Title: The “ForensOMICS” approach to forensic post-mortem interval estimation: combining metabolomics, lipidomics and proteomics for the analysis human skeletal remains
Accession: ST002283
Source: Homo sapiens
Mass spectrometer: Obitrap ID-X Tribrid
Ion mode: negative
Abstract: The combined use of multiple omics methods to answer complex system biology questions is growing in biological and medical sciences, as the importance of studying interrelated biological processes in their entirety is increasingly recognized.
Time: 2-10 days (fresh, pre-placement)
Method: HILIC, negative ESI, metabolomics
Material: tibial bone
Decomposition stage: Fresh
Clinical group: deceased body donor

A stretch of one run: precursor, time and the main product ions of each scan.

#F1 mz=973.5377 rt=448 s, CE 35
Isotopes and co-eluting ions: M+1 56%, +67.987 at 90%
MZ: 137.853, 146.960, 174.955, 180.903, 233.887, 242.942, 360.176, 471.846, 479.736, 624.698, 645.863, 655.721, 936.268, 965.609
rel_int: 6, 32, 100, 7, 8, 14, 9, 8, 8, 9, 8, 8, 9, 9

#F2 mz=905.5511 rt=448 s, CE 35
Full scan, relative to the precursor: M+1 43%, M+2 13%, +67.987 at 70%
MZ: 104.902, 118.966, 146.960, 173.991, 174.955, 181.053, 185.024, 229.816, 236.077, 413.901, 463.559
rel_int: 4, 10, 68, 7, 100, 6, 6, 7, 6, 7, 9

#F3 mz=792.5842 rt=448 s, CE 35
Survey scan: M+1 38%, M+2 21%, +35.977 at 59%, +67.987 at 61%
MZ: 86.000, 96.036, 137.131, 158.138, 202.987, 226.796, 263.168, 274.884, 285.065, 508.668, 569.564, 571.290, 637.568, 656.554, 715.574, 746.398, 792.585
rel_int: 16, 18, 27, 32, 29, 34, 34, 36, 41, 36, 37, 43, 40, 52, 90, 50, 100

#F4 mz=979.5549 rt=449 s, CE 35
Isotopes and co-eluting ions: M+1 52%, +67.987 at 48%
MZ: 99.868, 104.986, 112.985, 148.996, 180.972, 235.049, 248.959, 255.277, 267.119, 277.016, 470.271, 505.974, 536.277, 715.572, 899.604
rel_int: 4, 6, 100, 7, 10, 9, 29, 8, 9, 8, 11, 10, 10, 17, 11

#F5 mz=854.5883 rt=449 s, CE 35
MZ: 94.128, 95.060, 95.100, 101.850, 182.220, 184.801, 185.990, 230.135, 283.262, 286.087, 376.986, 458.771, 517.655, 553.435, 794.567
rel_int: 17, 15, 15, 17, 28, 27, 26, 37, 47, 34, 31, 33, 33, 36, 100

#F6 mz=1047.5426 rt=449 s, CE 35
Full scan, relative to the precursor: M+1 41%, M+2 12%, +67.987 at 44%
MZ: 112.985, 180.972, 248.959, 316.947, 340.678, 757.508
rel_int: 100, 25, 77, 32, 23, 26

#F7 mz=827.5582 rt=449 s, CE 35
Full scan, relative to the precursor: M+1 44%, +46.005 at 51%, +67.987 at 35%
MZ: 96.959, 96.969, 139.143, 168.832, 293.892, 339.683, 361.918, 416.513, 456.452, 767.604, 827.561
rel_int: 72, 19, 11, 12, 15, 17, 14, 13, 15, 100, 33

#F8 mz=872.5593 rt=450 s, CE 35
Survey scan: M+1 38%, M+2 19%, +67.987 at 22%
MZ: 92.992, 100.947, 104.917, 112.985, 116.048, 140.186, 143.114, 190.982, 201.233, 218.762, 221.003, 251.967, 275.109, 673.267
rel_int: 17, 18, 16, 100, 16, 22, 21, 27, 24, 30, 26, 25, 26, 31

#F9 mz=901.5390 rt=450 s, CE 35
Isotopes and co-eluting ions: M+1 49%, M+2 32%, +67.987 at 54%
MZ: 102.956, 111.966, 182.848, 209.079, 228.942, 274.938, 333.356, 543.049, 696.184, 715.574
rel_int: 57, 19, 24, 22, 24, 27, 25, 25, 27, 100

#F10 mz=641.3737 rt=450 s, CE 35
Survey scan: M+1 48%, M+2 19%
MZ: 125.834, 170.911, 174.955, 257.287, 427.949, 464.273, 465.271, 507.320, 539.857, 597.371
rel_int: 21, 17, 16, 18, 18, 24, 91, 72, 17, 100

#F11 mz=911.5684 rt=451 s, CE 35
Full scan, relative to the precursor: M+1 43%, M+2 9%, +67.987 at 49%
MZ: 101.970, 104.935, 112.933, 112.985, 113.975, 122.162, 135.972, 152.198, 153.980, 154.121, 180.972, 184.126, 187.024, 189.945, 224.877, 357.364, 422.740, 427.767, 434.079, 437.290, 617.145, 715.573
rel_int: 9, 10, 10, 100, 8, 9, 10, 10, 11, 12, 28, 13, 14, 11, 11, 15, 14, 13, 14, 13, 15, 100

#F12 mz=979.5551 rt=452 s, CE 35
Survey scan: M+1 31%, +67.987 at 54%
MZ: 97.923, 104.917, 112.985, 116.052, 129.080, 130.027, 131.830, 248.960, 287.195, 384.971, 415.870, 649.774, 719.766, 944.213
rel_int: 11, 16, 100, 15, 21, 21, 18, 24, 22, 27, 22, 24, 27, 33

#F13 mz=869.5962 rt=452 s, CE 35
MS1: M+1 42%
MZ: 112.985, 119.115, 139.943, 251.091, 313.947, 400.212, 505.785, 789.431, 835.681
rel_int: 100, 30, 29, 42, 39, 36, 46, 43, 46

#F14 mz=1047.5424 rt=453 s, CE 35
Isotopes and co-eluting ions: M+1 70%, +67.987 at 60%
MZ: 101.872, 104.921, 106.026, 112.985, 139.925, 230.276, 240.009, 241.264, 248.959, 302.371, 764.111, 1023.753
rel_int: 30, 40, 43, 71, 41, 49, 56, 53, 100, 58, 54, 59

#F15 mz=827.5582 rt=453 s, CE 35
MZ: 168.042, 767.604
rel_int: 17, 100

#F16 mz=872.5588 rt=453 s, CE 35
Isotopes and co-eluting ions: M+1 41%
MZ: 112.971, 112.985, 113.055, 139.926, 267.312, 275.082, 355.006, 405.006, 430.989
rel_int: 50, 61, 53, 73, 77, 98, 87, 93, 100

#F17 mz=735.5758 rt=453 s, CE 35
MZ: 83.012, 87.992, 93.102, 97.118, 102.043, 103.966, 186.130, 198.937, 205.862, 209.873, 238.927, 425.826, 453.192, 459.114, 599.491, 735.573
rel_int: 31, 31, 31, 33, 42, 33, 55, 56, 64, 52, 68, 68, 63, 76, 100, 77

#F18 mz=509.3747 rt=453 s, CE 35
MZ: 110.046, 129.108, 174.955, 259.226, 304.913, 332.926
rel_int: 13, 15, 74, 16, 100, 14

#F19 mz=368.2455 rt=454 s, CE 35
MZ: 66.045, 72.030, 83.979, 98.939, 103.129, 127.995, 131.903, 199.045, 217.981, 224.076, 243.920, 267.885, 280.305, 296.097, 324.092, 363.254
rel_int: 16, 18, 18, 20, 17, 19, 18, 24, 18, 56, 24, 19, 18, 54, 100, 20

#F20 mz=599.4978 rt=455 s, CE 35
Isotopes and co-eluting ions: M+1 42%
MZ: 133.997, 140.934, 174.955, 335.704, 463.272, 499.864, 553.324
rel_int: 14, 14, 16, 16, 100, 14, 20

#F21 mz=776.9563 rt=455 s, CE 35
MZ: 168.042, 298.964, 393.377, 407.361, 597.140, 620.863, 634.548, 715.570, 716.576, 776.957
rel_int: 12, 2, 2, 2, 3, 2, 2, 6, 100, 14

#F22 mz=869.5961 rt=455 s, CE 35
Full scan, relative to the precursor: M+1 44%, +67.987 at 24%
MZ: 97.949, 99.852, 112.985, 141.979, 152.182, 153.966, 206.256, 309.945, 419.716, 741.589, 744.402
rel_int: 14, 15, 100, 19, 22, 21, 23, 25, 30, 88, 31

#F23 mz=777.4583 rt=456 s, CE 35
MZ: 87.008, 128.153, 142.966, 168.042, 226.141, 260.951, 290.087, 313.709, 374.348, 581.182, 717.579, 777.459
rel_int: 12, 10, 10, 13, 10, 12, 20, 12, 13, 24, 61, 100

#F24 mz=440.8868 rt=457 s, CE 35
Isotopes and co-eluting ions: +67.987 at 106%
MZ: 146.960, 174.955, 216.959, 224.238, 275.024, 275.119, 297.159, 304.913, 399.908, 407.918, 438.167
rel_int: 25, 100, 12, 12, 12, 13, 13, 85, 12, 12, 11

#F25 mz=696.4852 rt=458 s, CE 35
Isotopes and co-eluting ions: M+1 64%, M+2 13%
MZ: 83.881, 100.933, 110.896, 115.920, 158.974, 250.075, 263.930, 531.837, 631.704
rel_int: 16, 62, 18, 36, 100, 14, 16, 16, 21

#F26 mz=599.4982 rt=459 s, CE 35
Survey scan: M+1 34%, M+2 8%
MZ: 108.886, 146.032, 148.866, 167.193, 174.955, 192.916, 359.743, 365.812, 412.377, 463.272, 553.323
rel_int: 18, 15, 17, 21, 19, 15, 16, 20, 18, 100, 53

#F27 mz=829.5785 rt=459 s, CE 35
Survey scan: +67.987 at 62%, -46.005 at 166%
MZ: 99.021, 198.115, 206.975, 255.872, 305.079, 616.287, 769.613, 829.579
rel_int: 14, 22, 26, 25, 25, 29, 74, 100

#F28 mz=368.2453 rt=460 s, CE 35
MZ: 65.896, 95.954, 199.044, 202.145, 212.919, 224.076, 254.050, 296.097, 322.095, 324.092, 334.336, 345.746
rel_int: 22, 20, 42, 18, 21, 68, 22, 58, 21, 100, 20, 23

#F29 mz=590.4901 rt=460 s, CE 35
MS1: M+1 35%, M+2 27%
MZ: 91.033, 92.110, 168.026, 215.199, 301.937, 310.833, 374.757, 473.919, 554.513
rel_int: 91, 75, 74, 80, 87, 72, 69, 76, 100

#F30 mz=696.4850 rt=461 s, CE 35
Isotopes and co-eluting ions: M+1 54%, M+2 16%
MZ: 100.933, 115.920, 158.975, 212.754, 449.001
rel_int: 82, 58, 100, 2, 2

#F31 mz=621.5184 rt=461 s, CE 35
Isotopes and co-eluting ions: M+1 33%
MZ: 84.009, 104.871, 114.978, 280.263, 316.172, 346.858, 351.179, 448.454, 536.502
rel_int: 100, 14, 11, 18, 11, 11, 36, 11, 58

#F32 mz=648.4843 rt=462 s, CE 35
MZ: 92.971, 110.975, 147.195, 220.255, 226.066, 259.277, 444.272, 480.295, 542.425
rel_int: 6, 100, 7, 6, 7, 8, 8, 23, 7

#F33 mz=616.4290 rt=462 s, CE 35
MZ: 78.918, 351.942, 375.237, 462.285, 480.295, 552.337, 554.313, 570.345
rel_int: 27, 2, 9, 12, 100, 4, 8, 67

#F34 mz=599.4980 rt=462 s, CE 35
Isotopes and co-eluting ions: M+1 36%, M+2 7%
MZ: 105.036, 223.791, 226.994, 310.767, 358.298, 463.272, 553.322
rel_int: 26, 21, 23, 22, 21, 100, 55

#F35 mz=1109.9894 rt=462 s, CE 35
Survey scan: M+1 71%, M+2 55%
MZ: 112.133, 119.101, 124.014, 139.941, 147.083, 160.801, 230.840, 337.056, 438.270, 439.933, 452.313, 572.479, 680.763, 781.516, 847.160, 868.476, 944.826
rel_int: 6, 7, 6, 7, 7, 7, 10, 11, 9, 8, 9, 100, 10, 10, 11, 10, 11

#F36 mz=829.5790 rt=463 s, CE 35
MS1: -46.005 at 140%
MZ: 125.106, 148.024, 157.891, 175.064, 188.954, 232.103, 281.246, 408.289, 490.931, 728.780, 769.610, 829.584
rel_int: 23, 27, 29, 28, 24, 30, 40, 31, 36, 43, 100, 44

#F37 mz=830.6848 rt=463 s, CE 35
MZ: 101.895, 141.850, 151.997, 193.178, 220.145, 221.153, 235.281, 236.009, 236.104, 279.231, 281.248, 283.263, 293.175, 345.709, 377.211, 458.309, 683.144, 770.568
rel_int: 5, 6, 7, 8, 10, 50, 8, 8, 53, 77, 15, 25, 49, 8, 9, 9, 9, 100

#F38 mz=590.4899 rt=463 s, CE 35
MZ: 87.080, 105.030, 110.081, 156.994, 175.061, 215.908, 221.187, 243.288, 297.732, 554.513
rel_int: 73, 92, 79, 76, 80, 85, 100, 81, 74, 96

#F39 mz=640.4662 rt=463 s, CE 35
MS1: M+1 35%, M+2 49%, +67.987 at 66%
MZ: 77.998, 102.956, 118.063, 485.174
rel_int: 8, 100, 9, 12

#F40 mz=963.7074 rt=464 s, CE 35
MZ: 100.129, 260.811, 336.724, 582.129, 724.214
rel_int: 44, 81, 100, 96, 93

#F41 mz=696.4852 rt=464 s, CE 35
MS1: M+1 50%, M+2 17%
MZ: 100.933, 115.920, 116.928, 158.975
rel_int: 88, 65, 2, 100

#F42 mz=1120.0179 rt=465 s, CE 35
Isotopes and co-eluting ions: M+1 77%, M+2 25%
MZ: 237.221, 250.980, 254.248, 255.073, 264.881, 280.263, 281.266, 284.102, 331.134, 377.055, 386.322, 424.983, 453.140, 506.494, 530.191, 536.503, 537.506, 582.506, 583.511, 942.783, 984.305, 1089.259
rel_int: 9, 4, 7, 4, 4, 22, 9, 4, 4, 5, 4, 4, 5, 5, 4, 100, 95, 10, 7, 7, 6, 5

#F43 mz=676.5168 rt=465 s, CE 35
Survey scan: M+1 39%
MZ: 96.959, 96.963, 139.006, 193.059
rel_int: 11, 2, 100, 2

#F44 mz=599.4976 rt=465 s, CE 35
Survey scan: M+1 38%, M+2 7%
MZ: 156.994, 162.084, 169.908, 347.109, 391.219, 395.965, 455.839, 463.272, 553.322
rel_int: 37, 35, 46, 43, 38, 46, 49, 100, 75

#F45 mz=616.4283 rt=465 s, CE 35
MZ: 78.918, 94.006, 176.824, 248.931, 375.237, 438.068, 462.284, 462.812, 480.295, 554.314, 570.345, 571.313
rel_int: 35, 3, 3, 2, 17, 3, 13, 3, 100, 4, 67, 3

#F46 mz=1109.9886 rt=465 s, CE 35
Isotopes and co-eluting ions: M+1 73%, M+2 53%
MZ: 104.938, 109.962, 129.882, 130.142, 153.965, 259.958, 288.759, 289.194, 312.749, 340.871, 417.140, 572.479, 901.380
rel_int: 2, 2, 3, 3, 3, 3, 4, 4, 4, 4, 5, 100, 5

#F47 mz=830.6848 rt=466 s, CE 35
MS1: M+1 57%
MZ: 96.003, 99.138, 104.115, 104.993, 122.014, 128.999, 129.098, 158.989, 177.782, 197.093, 220.145, 221.153, 236.104, 279.231, 293.174, 332.673, 404.842, 488.910, 725.023, 770.568
rel_int: 5, 8, 6, 6, 9, 9, 7, 8, 9, 9, 23, 96, 100, 20, 89, 12, 12, 10, 14, 26

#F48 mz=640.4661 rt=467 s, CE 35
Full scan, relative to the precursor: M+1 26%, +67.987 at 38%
MZ: 82.959, 99.016, 102.956, 174.956, 222.093, 402.242, 454.169
rel_int: 15, 19, 100, 20, 21, 20, 17

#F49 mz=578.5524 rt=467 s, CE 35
MZ: 102.956, 112.015, 112.985, 190.794, 244.281, 330.045, 484.300, 490.020, 520.160, 531.321, 558.349, 558.738
rel_int: 100, 46, 56, 43, 46, 56, 47, 49, 43, 52, 48, 52

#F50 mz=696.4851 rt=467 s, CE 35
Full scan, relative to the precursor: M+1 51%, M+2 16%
MZ: 100.933, 115.920, 116.928, 158.975
rel_int: 79, 61, 3, 100

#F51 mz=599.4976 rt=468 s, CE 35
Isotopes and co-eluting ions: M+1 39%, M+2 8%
MZ: 167.213, 189.927, 359.939, 463.272, 553.321
rel_int: 31, 31, 26, 100, 53

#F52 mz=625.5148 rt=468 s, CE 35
MZ: 81.068, 91.905, 114.004, 142.115, 147.084, 157.876, 259.861, 447.158, 462.199, 505.932, 516.627, 551.804, 579.257, 584.846
rel_int: 40, 50, 50, 50, 56, 49, 56, 100, 50, 50, 57, 52, 65, 57

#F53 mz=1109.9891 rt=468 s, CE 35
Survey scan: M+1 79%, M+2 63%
MZ: 104.925, 111.863, 138.012, 138.055, 149.037, 152.174, 315.038, 395.006, 395.993, 572.479, 717.593, 865.927, 871.670, 882.314, 981.688
rel_int: 15, 15, 12, 13, 14, 14, 19, 17, 18, 100, 33, 21, 19, 20, 32

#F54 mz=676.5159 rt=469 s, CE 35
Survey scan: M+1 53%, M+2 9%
MZ: 96.959, 112.985, 129.865, 139.006, 296.037, 324.751, 430.105, 432.287, 657.123
rel_int: 13, 37, 7, 100, 8, 7, 7, 6, 7

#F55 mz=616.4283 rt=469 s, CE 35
MZ: 78.918, 81.973, 128.951, 331.158, 375.237, 391.232, 462.285, 480.295, 499.097, 532.047, 552.333, 554.313, 570.345, 587.027
rel_int: 20, 2, 3, 3, 14, 3, 12, 100, 3, 3, 4, 9, 69, 3

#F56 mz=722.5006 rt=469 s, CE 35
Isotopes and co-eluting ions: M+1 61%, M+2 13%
MZ: 100.934, 115.921, 158.976, 189.215, 370.118, 375.747, 376.144, 414.824, 663.659
rel_int: 100, 46, 81, 9, 11, 11, 11, 11, 12

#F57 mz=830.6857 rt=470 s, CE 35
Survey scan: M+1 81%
MZ: 96.959, 102.136, 104.915, 112.985, 123.913, 149.181, 236.104, 274.992, 293.174, 554.078, 770.730
rel_int: 37, 46, 46, 51, 62, 61, 96, 78, 100, 80, 72

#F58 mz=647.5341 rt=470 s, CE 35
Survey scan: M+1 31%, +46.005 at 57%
MZ: 84.009, 215.093, 260.761, 311.062, 405.049, 460.012, 503.392, 569.841
rel_int: 100, 80, 69, 70, 72, 76, 78, 72

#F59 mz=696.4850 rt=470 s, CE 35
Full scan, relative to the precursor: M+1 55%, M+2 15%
MZ: 82.911, 100.933, 104.906, 115.920, 131.890, 158.974, 240.283, 272.133, 550.921
rel_int: 3, 82, 4, 57, 3, 100, 4, 4, 3

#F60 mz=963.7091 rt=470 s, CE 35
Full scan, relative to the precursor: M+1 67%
MZ: 104.851, 106.064, 112.985, 136.179, 139.160, 173.880, 203.120, 313.300, 326.320, 375.131, 377.158, 762.600, 897.292, 907.431
rel_int: 63, 51, 62, 58, 64, 80, 73, 73, 74, 79, 85, 100, 91, 84

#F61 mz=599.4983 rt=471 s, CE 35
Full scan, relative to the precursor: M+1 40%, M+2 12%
MZ: 238.877, 265.081, 292.267, 376.141, 463.271, 553.321, 599.500
rel_int: 27, 24, 26, 29, 100, 49, 51

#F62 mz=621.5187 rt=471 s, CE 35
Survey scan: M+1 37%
MZ: 188.164, 199.019, 208.079, 242.791, 310.758
rel_int: 82, 100, 84, 96, 92

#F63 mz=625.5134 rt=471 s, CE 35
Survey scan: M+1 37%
MZ: 102.968, 117.047, 146.894, 175.900, 236.103, 264.882, 270.005, 293.175, 315.060, 385.830, 447.158, 451.222, 579.251
rel_int: 54, 53, 53, 58, 70, 55, 58, 87, 67, 56, 100, 75, 64
